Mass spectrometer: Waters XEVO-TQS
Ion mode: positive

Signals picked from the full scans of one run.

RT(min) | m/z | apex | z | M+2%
1.95 | 223.140 | 3.1e6 | - | -
1.95 | 94.873 | 2.9e6 | - | -
1.95 | 176.651 | 2.9e6 | - | -
1.95 | 198.871 | 2.8e6 | - | -
1.95 | 109.026 | 2.7e6 | - | -
1.95 | 176.587 | 2.6e6 | - | -
1.95 | 128.494 | 2.4e6 | - | -
1.99 | 192.340 | 8.2e6 | - | -
1.99 | 192.148 | 5.4e6 | - | -
1.99 | 192.019 | 5.1e6 | - | -
1.99 | 191.763 | 4.2e6 | - | -
1.99 | 296.009 | 3.8e6 | - | -
1.99 | 117.671 | 3.0e6 | - | -
1.99 | 222.820 | 2.7e6 | - | -
1.99 | 222.692 | 2.7e6 | - | -
1.99 | 182.286 | 2.6e6 | - | -
1.99 | 151.100 | 2.4e6 | - | -
1.99 | 171.464 | 2.4e6 | - | -
2.02 | 223.268 | 3.1e6 | - | -
2.02 | 181.710 | 3.0e6 | - | -
2.06 | 282.755 | 2.8e6 | - | -
2.06 | 198.935 | 2.2e6 | - | -
2.09 | 193.684 | 2.7e6 | - | -
2.09 | 129.263 | 2.6e6 | - | -
2.09 | 174.089 | 1.9e6 | - | -
2.12 | 199.319 | 3.0e6 | - | -
2.12 | 145.400 | 2.9e6 | - | -
2.12 | 178.956 | 2.7e6 | - | -
2.12 | 178.892 | 2.2e6 | - | -
2.16 | 221.732 | 3.6e6 | - | -
2.16 | 194.389 | 3.3e6 | - | -
2.16 | 148.474 | 2.8e6 | - | -
2.16 | 100.637 | 2.3e6 | - | -
2.19 | 148.859 | 9.1e6 | - | -
2.19 | 149.051 | 9.0e6 | - | -
2.19 | 148.987 | 8.5e6 | - | -
2.19 | 148.923 | 8.2e6 | - | -
2.19 | 148.602 | 7.7e6 | - | -
2.19 | 148.794 | 7.2e6 | - | -
2.19 | 149.115 | 7.1e6 | - | -
2.19 | 149.243 | 6.8e6 | - | -
2.19 | 148.730 | 6.1e6 | - | -
2.19 | 148.538 | 6.0e6 | - | -
2.19 | 149.307 | 5.6e6 | - | -
2.19 | 223.012 | 3.3e6 | - | -
2.19 | 282.819 | 2.4e6 | - | -
2.19 | 223.204 | 2.3e6 | - | -
2.23 | 148.666 | 7.4e6 | - | -
2.23 | 149.179 | 7.2e6 | - | -
2.23 | 153.021 | 4.7e6 | - | -
2.23 | 149.371 | 4.7e6 | - | -
2.23 | 193.748 | 3.8e6 | - | -
2.23 | 223.333 | 3.1e6 | - | -
2.23 | 181.646 | 2.5e6 | - | -
2.23 | 282.947 | 2.4e6 | - | -
2.23 | 194.645 | 2.0e6 | - | -
2.26 | 113.125 | 5.0e6 | - | -
2.26 | 122.090 | 4.0e6 | - | -
2.26 | 109.154 | 3.1e6 | - | -
2.26 | 113.637 | 2.5e6 | - | -
2.26 | 218.850 | 2.3e6 | - | -
2.26 | 282.883 | 2.1e6 | - | -
2.29 | 217.121 | 8.2e6 | - | -
2.29 | 217.249 | 7.9e6 | - | -
2.29 | 217.313 | 6.6e6 | - | -
2.29 | 217.057 | 6.6e6 | - | -
2.29 | 216.929 | 6.1e6 | - | -
2.29 | 216.673 | 5.8e6 | - | -
2.29 | 112.740 | 5.8e6 | - | -
2.29 | 216.801 | 5.5e6 | - | -
2.29 | 217.377 | 5.4e6 | - | -
2.29 | 112.997 | 5.3e6 | - | -
2.29 | 112.804 | 5.2e6 | - | -
2.29 | 216.993 | 5.2e6 | - | -
2.29 | 221.860 | 5.1e6 | - | -
2.29 | 112.932 | 5.1e6 | - | -
2.29 | 216.737 | 5.1e6 | - | -
2.29 | 216.865 | 4.8e6 | - | -
2.29 | 172.937 | 4.0e6 | - | -
2.29 | 216.609 | 3.6e6 | - | -
2.29 | 220.707 | 3.5e6 | - | -
2.29 | 173.065 | 3.3e6 | - | -
2.29 | 173.193 | 3.2e6 | - | -
2.29 | 217.441 | 3.2e6 | - | -
2.29 | 283.139 | 3.0e6 | - | -
2.29 | 134.258 | 2.9e6 | - | -
2.29 | 221.219 | 2.8e6 | - | -
2.29 | 238.893 | 2.7e6 | - | -
2.29 | 239.021 | 2.4e6 | - | -
2.29 | 195.413 | 2.2e6 | - | -
2.29 | 222.628 | 2.2e6 | - | -
2.33 | 217.185 | 5.7e6 | - | -
2.33 | 227.559 | 5.6e6 | - | -
2.33 | 170.631 | 3.9e6 | - | -
2.33 | 173.001 | 3.3e6 | - | -
2.33 | 236.075 | 2.2e6 | - | -
2.36 | 226.598 | 4.7e6 | - | -
2.36 | 195.157 | 3.3e6 | - | -
2.36 | 235.755 | 3.2e6 | - | -
2.36 | 293.384 | 2.7e6 | - | -
2.36 | 222.564 | 2.3e6 | - | -
2.40 | 133.681 | 3.3e6 | - | -
2.40 | 161.346 | 2.9e6 | - | -
2.40 | 221.347 | 2.4e6 | - | -
2.40 | 219.042 | 2.4e6 | - | -
2.43 | 130.800 | 1.6e7 | - | -
2.43 | 130.864 | 1.5e7 | - | -
2.43 | 219.106 | 3.3e6 | - | -
2.43 | 239.149 | 3.2e6 | - | -
2.43 | 218.914 | 2.9e6 | - | -
2.43 | 219.234 | 2.8e6 | - | -
2.43 | 239.341 | 2.6e6 | - | -
2.43 | 234.923 | 2.5e6 | - | -
2.46 | 130.095 | 6.5e6 | - | -
2.46 | 129.903 | 4.9e6 | - | -
2.46 | 130.031 | 4.8e6 | - | -
2.46 | 130.159 | 4.7e6 | - | -
2.46 | 130.351 | 4.4e6 | - | -
2.46 | 130.223 | 4.3e6 | - | -
2.46 | 176.971 | 4.2e6 | - | -
2.46 | 129.967 | 4.0e6 | - | -
2.46 | 129.839 | 3.7e6 | - | -
2.46 | 218.978 | 3.7e6 | - | -
2.46 | 129.775 | 3.6e6 | - | -
2.46 | 130.287 | 3.3e6 | - | -
2.46 | 234.859 | 3.0e6 | - | -
2.46 | 219.170 | 2.5e6 | - | -
2.46 | 296.201 | 2.0e6 | - | -
2.50 | 179.084 | 3.0e6 | - | -
2.50 | 158.016 | 2.5e6 | - | -
2.50 | 296.073 | 2.5e6 | - | -
2.53 | 195.349 | 3.4e6 | - | -
2.53 | 162.883 | 3.3e6 | - | -
2.53 | 150.395 | 2.8e6 | - | -
2.53 | 182.350 | 2.5e6 | - | -
2.53 | 160.513 | 2.4e6 | - | -
2.53 | 101.277 | 1.8e6 | - | -
2.57 | 221.668 | 4.0e6 | - | -
2.57 | 162.755 | 3.1e6 | - | -
2.57 | 163.267 | 2.9e6 | - | -
2.57 | 179.020 | 2.9e6 | - | -
2.57 | 221.155 | 2.7e6 | - | -
2.57 | 132.785 | 2.0e6 | - | -
2.57 | 177.419 | 1.9e6 | - | -
2.60 | 220.579 | 2.9e6 | - | -
2.60 | 177.291 | 2.7e6 | - | -
2.60 | 295.945 | 2.3e6 | - | -
2.60 | 223.333 | 2.3e6 | - | -
2.60 | 386.866 | 2.0e6 | - | -
2.63 | 133.745 | 3.4e6 | - | -
2.63 | 99.484 | 2.8e6 | - | -
2.63 | 147.322 | 2.6e6 | - | -
2.67 | 223.204 | 2.5e6 | - | -
2.67 | 179.212 | 2.4e6 | - | -
2.67 | 217.313 | 2.3e6 | - | -
2.67 | 178.828 | 2.3e6 | - | -
2.67 | 100.893 | 2.2e6 | - | -
2.67 | 134.130 | 2.2e6 | - | -
2.67 | 198.807 | 2.2e6 | - | -
2.67 | 132.913 | 2.0e6 | - | -
2.70 | 95.129 | 1.9e6 | - | -
2.70 | 178.892 | 1.7e6 | - | -
2.74 | 153.021 | 2.8e6 | - | -
2.74 | 357.029 | 2.6e6 | - | -
2.74 | 222.820 | 2.2e6 | - | -
2.74 | 199.063 | 1.6e6 | - | -
2.77 | 221.283 | 3.0e6 | - | -
2.77 | 113.573 | 2.9e6 | - | -
2.80 | 283.011 | 2.7e6 | - | -
2.80 | 194.709 | 2.0e6 | - | -
2.80 | 283.203 | 1.8e6 | - | -
2.84 | 222.756 | 2.2e6 | - | -
2.84 | 218.786 | 1.7e6 | - | -
2.87 | 113.253 | 3.9e6 | - | -
2.87 | 113.061 | 3.9e6 | - | -
2.87 | 112.868 | 3.7e6 | - | -
2.87 | 101.341 | 3.2e6 | - | -
2.87 | 112.932 | 2.8e6 | - | -
2.87 | 117.671 | 2.8e6 | - | -
2.87 | 134.002 | 2.5e6 | - | -
2.87 | 102.110 | 2.3e6 | - | -
2.87 | 132.849 | 2.3e6 | - | -
2.87 | 234.795 | 2.2e6 | - | -
2.87 | 387.186 | 2.2e6 | - | -
2.87 | 220.579 | 2.1e6 | - | -
2.87 | 217.057 | 2.0e6 | - | -
2.87 | 112.804 | 1.8e6 | - | -
2.91 | 370.923 | 2.8e6 | - | -
2.91 | 87.508 | 2.6e6 | - | -
2.91 | 55.871 | 2.3e6 | - | -
2.91 | 388.658 | 1.9e6 | - | -
2.91 | 166.341 | 1.8e6 | - | -
2.91 | 223.589 | 1.7e6 | - | -
2.91 | 225.189 | 1.5e6 | - | -
2.94 | 223.076 | 4.5e6 | - | -
2.94 | 101.149 | 3.0e6 | - | -
2.94 | 146.425 | 2.7e6 | - | -
2.94 | 239.341 | 2.1e6 | - | -
2.97 | 131.184 | 9.9e6 | - | -
2.97 | 130.736 | 9.2e6 | - | -
